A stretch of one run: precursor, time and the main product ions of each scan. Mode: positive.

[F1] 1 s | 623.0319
540.0044 → 1000
623.0316 → 909
558.0164 → 347
477.9878 → 301
475.9913 → 225
393.9689 → 211
290.9267 → 207
455.9857 → 200
413.9763 → 170
415.9763 → 151

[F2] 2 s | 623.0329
540.0071 → 1000
623.0330 → 961
558.0159 → 338
477.9897 → 274
475.9896 → 258
413.9740 → 230
455.9825 → 163
393.9687 → 158
329.9557 → 158
541.0087 → 151

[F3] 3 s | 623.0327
540.0047 → 1000
623.0298 → 758
477.9909 → 305
558.0161 → 296
455.9849 → 221
475.9936 → 181
393.9739 → 150
415.9710 → 126
457.9825 → 94
267.9453 → 93

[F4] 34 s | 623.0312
540.0052 → 1000
623.0316 → 715
475.9962 → 283
477.9907 → 281
558.0154 → 184
541.0091 → 178
413.9752 → 163
455.9856 → 141
289.9420 → 130
415.9767 → 120

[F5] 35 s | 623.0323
540.0048 → 1000
623.0347 → 919
477.9875 → 394
558.0187 → 245
475.9969 → 221
351.9614 → 190
393.9706 → 187
413.9777 → 177
455.9866 → 168
541.0051 → 134

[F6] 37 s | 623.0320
623.0301 → 1000
540.0068 → 915
477.9880 → 410
475.9902 → 312
558.0172 → 233
541.0056 → 184
415.9686 → 181
289.9440 → 174
455.9857 → 151
413.9777 → 141

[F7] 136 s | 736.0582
644.0108 → 1000
645.0076 → 177
646.0185 → 166
115.0365 → 153
643.8276 → 144
497.7495 → 129
249.0604 → 124
523.8787 → 115
408.4421 → 113
622.0190 → 109

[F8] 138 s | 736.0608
644.0103 → 1000
640.4780 → 150
452.9445 → 143
644.1557 → 140
644.0851 → 128
643.1773 → 124
422.6528 → 121
549.1393 → 119
402.1553 → 112
644.3021 → 112

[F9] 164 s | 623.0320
540.0049 → 1000
623.0330 → 956
558.0141 → 356
455.9914 → 252
477.9870 → 240
415.9720 → 182
475.9961 → 147
291.9444 → 140
331.9567 → 126
393.9677 → 109

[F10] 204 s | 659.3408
245.1165 → 1000
489.2347 → 238
80.9472 → 162
204.1323 → 146
245.1854 → 135
217.0777 → 129
326.1673 → 127
115.0894 → 123
246.1226 → 123
551.2889 → 123

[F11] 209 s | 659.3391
245.1137 → 1000
217.1345 → 321
489.2359 → 188
246.1122 → 170
273.1586 → 160
268.1641 → 133
387.2419 → 121
316.1660 → 98
490.2282 → 95
512.2992 → 91

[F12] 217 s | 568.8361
230.1121 → 1000
231.1154 → 203
226.1165 → 126
166.9766 → 116
213.0838 → 112
190.1759 → 102
200.1474 → 101
423.8876 → 95
480.1110 → 94
283.1361 → 90

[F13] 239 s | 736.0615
644.0125 → 1000
213.1248 → 477
645.0132 → 383
115.0363 → 172
561.1149 → 134
266.1266 → 125
321.1355 → 125
554.7526 → 119
414.9233 → 112
645.9982 → 109

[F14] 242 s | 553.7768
230.1119 → 1000
337.2237 → 288
365.2149 → 279
136.0764 → 207
217.1282 → 150
192.1023 → 131
245.1323 → 125
183.1481 → 120
263.1353 → 120
264.1036 → 118

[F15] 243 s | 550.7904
230.1136 → 1000
231.1152 → 287
183.1523 → 258
120.0791 → 236
337.2259 → 201
205.0990 → 197
365.2142 → 177
245.1344 → 168
235.1463 → 144
217.1362 → 115

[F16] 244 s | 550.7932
230.1149 → 1000
337.2255 → 494
263.1383 → 258
268.1705 → 225
399.2015 → 219
217.1332 → 214
235.1442 → 214
120.0823 → 151
159.1140 → 151
360.1994 → 151

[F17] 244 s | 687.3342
229.1540 → 1000
440.2510 → 272
441.2597 → 214
212.1076 → 168
385.1717 → 134
535.2170 → 128
230.1606 → 119
455.7324 → 110
423.2292 → 108
183.1511 → 107

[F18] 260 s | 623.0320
623.0300 → 1000
540.0051 → 888
477.9903 → 454
558.0186 → 332
393.9707 → 316
475.9914 → 294
415.9722 → 241
455.9872 → 207
457.9846 → 166
541.0121 → 150

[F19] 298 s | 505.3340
505.3355 → 1000
377.0547 → 157
131.0036 → 154
326.9936 → 145
146.0224 → 137
308.9566 → 137
169.0199 → 135
337.1944 → 133
387.0479 → 130
228.9691 → 128

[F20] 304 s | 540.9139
381.0309 → 1000
379.0320 → 875
352.9467 → 806
354.9464 → 606
210.0675 → 512
540.9147 → 318
380.0353 → 294
382.0351 → 239
353.9498 → 230
538.9139 → 230

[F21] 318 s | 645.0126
645.0100 → 1000
167.0255 → 411
217.0221 → 400
97.0293 → 346
166.9818 → 346
326.1960 → 340
611.9167 → 340
141.1373 → 324
551.0229 → 324
232.1079 → 308

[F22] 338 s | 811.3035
425.1332 → 1000
426.1381 → 228
644.0027 → 122
174.8790 → 119
427.1355 → 116
410.1757 → 86
680.9702 → 84
287.8513 → 82
409.1800 → 81
280.8990 → 76

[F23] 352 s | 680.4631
680.4597 → 1000
622.0258 → 555
536.9291 → 306
589.9263 → 282
453.1982 → 261
478.8838 → 261
298.1856 → 253
454.1848 → 245
226.2341 → 233
291.2072 → 233

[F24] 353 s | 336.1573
136.0526 → 1000
124.1141 → 530
123.1150 → 265
138.0504 → 241
145.0488 → 198
107.0810 → 153
138.0278 → 153
109.0898 → 148
162.9961 → 143
82.0760 → 141

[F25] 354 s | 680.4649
680.4601 → 1000
622.0343 → 276
131.0081 → 209
370.7508 → 202
402.1430 → 202
216.8786 → 199
468.2723 → 195
98.9557 → 192
390.2023 → 192
620.0472 → 192

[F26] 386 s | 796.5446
796.5421 → 1000
294.2202 → 396
169.0249 → 390
506.2557 → 390
210.0823 → 364
123.1215 → 331
487.1445 → 325
447.1917 → 305
668.2858 → 299
701.5892 → 292

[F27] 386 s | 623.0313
623.0316 → 1000
540.0065 → 935
477.9892 → 429
475.9954 → 257
558.0155 → 228
329.9532 → 182
415.9712 → 169
457.9757 → 158
541.0069 → 144
414.9650 → 140

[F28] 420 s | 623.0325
623.0314 → 1000
477.9873 → 915
540.0071 → 875
558.0161 → 362
475.9929 → 212
415.9682 → 189
413.9862 → 178
393.9665 → 175
541.0052 → 169
283.0201 → 148

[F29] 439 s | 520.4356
242.2837 → 1000
184.0756 → 319
301.1424 → 185
155.0156 → 126
226.0725 → 107
125.0992 → 102
242.0888 → 100
86.0932 → 99
110.9224 → 99
149.0258 → 96

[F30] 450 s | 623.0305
623.0323 → 1000
540.0067 → 804
455.9890 → 294
558.0197 → 294
477.9877 → 230
413.9762 → 188
475.9926 → 148
186.9685 → 146
393.9651 → 120
415.9712 → 112

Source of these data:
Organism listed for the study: Homo sapiens
Instrument: maXis
Preparation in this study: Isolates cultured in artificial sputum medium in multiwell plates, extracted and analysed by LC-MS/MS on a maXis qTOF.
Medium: artificial sputum medium
Material: culture
Data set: CF Strains ASM Media
